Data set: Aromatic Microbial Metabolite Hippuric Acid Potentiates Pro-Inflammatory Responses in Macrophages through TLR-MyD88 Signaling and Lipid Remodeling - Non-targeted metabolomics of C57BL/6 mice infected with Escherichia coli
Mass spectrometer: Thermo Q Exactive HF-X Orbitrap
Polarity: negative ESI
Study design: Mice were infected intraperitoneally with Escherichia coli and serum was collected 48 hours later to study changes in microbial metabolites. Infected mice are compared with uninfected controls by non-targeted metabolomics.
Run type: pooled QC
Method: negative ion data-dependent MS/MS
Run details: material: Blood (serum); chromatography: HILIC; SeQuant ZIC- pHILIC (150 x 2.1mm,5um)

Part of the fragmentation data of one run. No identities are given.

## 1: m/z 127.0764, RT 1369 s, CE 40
STRONG: 112.0536.

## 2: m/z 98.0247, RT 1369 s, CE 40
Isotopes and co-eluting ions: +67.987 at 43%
WEAK: 91.8679. STRONG: 98.0248.

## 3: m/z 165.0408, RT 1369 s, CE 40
WEAK: 91.0221	93.0013	93.0344	136.0527	147.8929	150.0326. MEDIUM: 74.9907	121.0295	165.0414. STRONG: 149.0096.

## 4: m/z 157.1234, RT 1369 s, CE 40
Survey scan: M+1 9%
STRONG: 75.0043	78.4218	95.2688	96.8465	114.6620.

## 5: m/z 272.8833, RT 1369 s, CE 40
WEAK: 99.9261	254.8730. MEDIUM: 61.9882	272.8833. STRONG: 116.9285.

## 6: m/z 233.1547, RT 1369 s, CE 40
WEAK: 83.4831	225.3367. STRONG: 233.1550.

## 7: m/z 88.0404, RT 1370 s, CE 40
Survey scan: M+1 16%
STRONG: 63.9887	70.9425	85.0773	88.0403.

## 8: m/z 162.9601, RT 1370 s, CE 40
WEAK: 89.0426	118.9924	119.0501. MEDIUM: 56.9956	61.9880	122.9673	133.0659	140.9788	145.8904	147.0816. STRONG: 116.9208.

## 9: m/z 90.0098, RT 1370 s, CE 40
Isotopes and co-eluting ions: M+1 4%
WEAK: 60.9686. STRONG: 90.0098.

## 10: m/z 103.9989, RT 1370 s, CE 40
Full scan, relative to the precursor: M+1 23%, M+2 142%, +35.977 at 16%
STRONG: 64.9719	71.0542	92.0800.

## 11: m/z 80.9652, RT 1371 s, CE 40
WEAK: 53.8306	73.5748. MEDIUM: 78.9591. STRONG: 80.9652.

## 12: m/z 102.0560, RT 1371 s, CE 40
MEDIUM: 73.0297. STRONG: 61.9883	102.0568.

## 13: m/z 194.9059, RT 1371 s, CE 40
WEAK: 79.0187	107.0142	117.9286	125.0243	160.8931. MEDIUM: 135.0087	153.0197	178.9033. STRONG: 177.8954	181.0018.

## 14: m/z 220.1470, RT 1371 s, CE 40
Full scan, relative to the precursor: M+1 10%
WEAK: 55.0388	55.0443	55.0469	117.1054	148.0531	197.2213	205.1457. MEDIUM: 205.1236. STRONG: 220.1470.

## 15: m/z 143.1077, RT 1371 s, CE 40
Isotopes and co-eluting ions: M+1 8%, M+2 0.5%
STRONG: 50.7009	61.1054	99.9259.

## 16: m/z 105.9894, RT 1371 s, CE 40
MEDIUM: 64.0238	78.9258	105.9883. STRONG: 59.9963	78.9591.

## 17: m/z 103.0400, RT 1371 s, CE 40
STRONG: 63.9805	68.4042.

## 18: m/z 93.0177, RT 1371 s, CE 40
MEDIUM: 73.0116	76.9877. STRONG: 65.0396	74.9908.

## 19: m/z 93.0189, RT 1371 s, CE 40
MEDIUM: 73.0115	76.9877. STRONG: 65.0395	74.9908.

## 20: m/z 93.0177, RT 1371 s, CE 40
MEDIUM: 73.0114	76.9877. STRONG: 65.0396	74.9906.

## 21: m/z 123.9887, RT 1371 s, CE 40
STRONG: 71.6904	77.6534	85.0133	100.4835.

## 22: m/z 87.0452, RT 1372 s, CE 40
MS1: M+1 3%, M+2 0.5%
WEAK: 53.4532	71.1097	74.1973	79.3512. STRONG: 87.0452.

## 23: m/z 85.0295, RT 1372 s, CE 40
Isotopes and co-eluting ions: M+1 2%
MEDIUM: 62.9281. STRONG: 85.0296.

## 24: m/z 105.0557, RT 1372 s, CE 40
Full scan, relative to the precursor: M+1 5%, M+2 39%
STRONG: 56.6571	56.7768	59.0136	59.5708	74.7488	92.9650.

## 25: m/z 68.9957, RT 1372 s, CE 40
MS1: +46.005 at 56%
WEAK: 54.3605. STRONG: 68.9957.

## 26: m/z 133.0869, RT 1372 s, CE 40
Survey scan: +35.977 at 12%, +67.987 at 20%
STRONG: 59.9714	71.1355	74.5656	86.7597	107.2579	128.2483.

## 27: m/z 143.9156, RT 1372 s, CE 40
STRONG: 83.1598	121.0567	128.5772.

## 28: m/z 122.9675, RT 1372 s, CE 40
STRONG: 70.9054	78.9589	93.8762.

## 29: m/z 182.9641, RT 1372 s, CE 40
MEDIUM: 50.0220	68.9956	74.8875	95.0139	137.0114. STRONG: 90.9235	112.9855	123.0088	153.0066.

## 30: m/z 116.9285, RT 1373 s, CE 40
WEAK: 57.0902. STRONG: 100.9258.

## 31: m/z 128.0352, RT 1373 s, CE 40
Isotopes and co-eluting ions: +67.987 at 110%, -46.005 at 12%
MEDIUM: 65.1456	69.2471	74.2837	75.8695	103.6926. STRONG: 128.0351.

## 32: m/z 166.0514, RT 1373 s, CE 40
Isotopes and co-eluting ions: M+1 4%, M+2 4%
WEAK: 80.9652	136.0530	150.0096. STRONG: 79.9573	166.0542.

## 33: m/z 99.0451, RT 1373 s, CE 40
STRONG: 57.0343	60.1335.

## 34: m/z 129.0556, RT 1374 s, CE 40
STRONG: 53.1332	58.2583	70.0598	74.1791	110.0404.

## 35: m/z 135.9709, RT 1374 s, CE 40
MEDIUM: 128.0277. STRONG: 109.9421	135.9711.

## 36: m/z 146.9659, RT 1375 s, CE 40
WEAK: 112.2098. STRONG: 61.9882.

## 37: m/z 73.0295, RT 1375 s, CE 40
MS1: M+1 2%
WEAK: 72.9928. STRONG: 73.0294.

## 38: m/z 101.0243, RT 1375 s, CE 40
STRONG: 56.9954.

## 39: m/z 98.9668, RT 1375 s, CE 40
STRONG: 50.1720	52.2294	57.0344.

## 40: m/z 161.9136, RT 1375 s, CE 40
WEAK: 61.9882. MEDIUM: 161.9138. STRONG: 115.9207.

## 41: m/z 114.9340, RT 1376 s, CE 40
WEAK: 78.9528. MEDIUM: 71.0503	97.9312. STRONG: 114.9340.

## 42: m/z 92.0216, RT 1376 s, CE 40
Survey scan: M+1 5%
WEAK: 92.0211. MEDIUM: 59.9671	60.9666	74.9908	75.9943. STRONG: 75.9902.

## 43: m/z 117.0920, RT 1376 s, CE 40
WEAK: 55.9344	77.1030	100.9250. STRONG: 99.9258.

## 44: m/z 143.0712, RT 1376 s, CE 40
STRONG: 60.8132	62.6000	69.3500	74.9155	82.6775	96.7747	101.3335	102.4132.

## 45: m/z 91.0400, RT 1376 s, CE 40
WEAK: 59.9671. STRONG: 74.9907.

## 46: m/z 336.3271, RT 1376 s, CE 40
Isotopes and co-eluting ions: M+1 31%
WEAK: 116.9292	204.1621. MEDIUM: 274.8801	318.8892. STRONG: 336.3282.

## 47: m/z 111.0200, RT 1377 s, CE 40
MEDIUM: 65.9985. STRONG: 111.0200.

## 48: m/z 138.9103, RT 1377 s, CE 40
MEDIUM: 61.9942	64.0715. STRONG: 109.0248	115.9206	138.9105.

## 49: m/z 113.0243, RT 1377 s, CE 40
WEAK: 53.0011	70.3121	72.8710	101.6431. STRONG: 68.9957.

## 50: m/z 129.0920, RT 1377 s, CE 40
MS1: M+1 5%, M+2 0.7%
WEAK: 50.7540	68.9061	72.7058	84.3740	94.4298	94.6983. MEDIUM: 63.1103	119.9909. STRONG: 129.0922.

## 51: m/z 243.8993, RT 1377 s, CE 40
WEAK: 93.0347	151.9135. MEDIUM: 197.9067	243.8993. STRONG: 61.9882.

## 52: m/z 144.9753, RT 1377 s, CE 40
STRONG: 50.8708	52.0233	52.2928	69.9552	124.4313.

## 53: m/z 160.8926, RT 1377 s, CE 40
WEAK: 50.9102	72.9695	85.0295	116.9285. MEDIUM: 60.9929	143.8901. STRONG: 160.8926.

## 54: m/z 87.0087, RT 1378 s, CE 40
STRONG: 62.5667	62.9752	71.4866	76.7296	78.9588.

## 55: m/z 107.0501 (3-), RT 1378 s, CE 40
WEAK: 54.1001	59.3693	60.5618	64.3956	222.0863	222.8664	223.5206. STRONG: 107.0502.

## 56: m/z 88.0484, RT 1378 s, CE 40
STRONG: 88.0485.

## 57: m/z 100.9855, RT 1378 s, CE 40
STRONG: 56.9503	56.9955	73.9552	91.0667.

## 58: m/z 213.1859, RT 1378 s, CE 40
WEAK: 65.9451	65.9985	98.0809	98.1327	115.0159	197.9711	198.9955	203.1732. STRONG: 197.9920	213.1859.

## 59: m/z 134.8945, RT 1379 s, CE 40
WEAK: 53.9522	69.9260	85.0454. STRONG: 134.8944.

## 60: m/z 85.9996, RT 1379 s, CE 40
WEAK: 77.4203. STRONG: 85.9995.
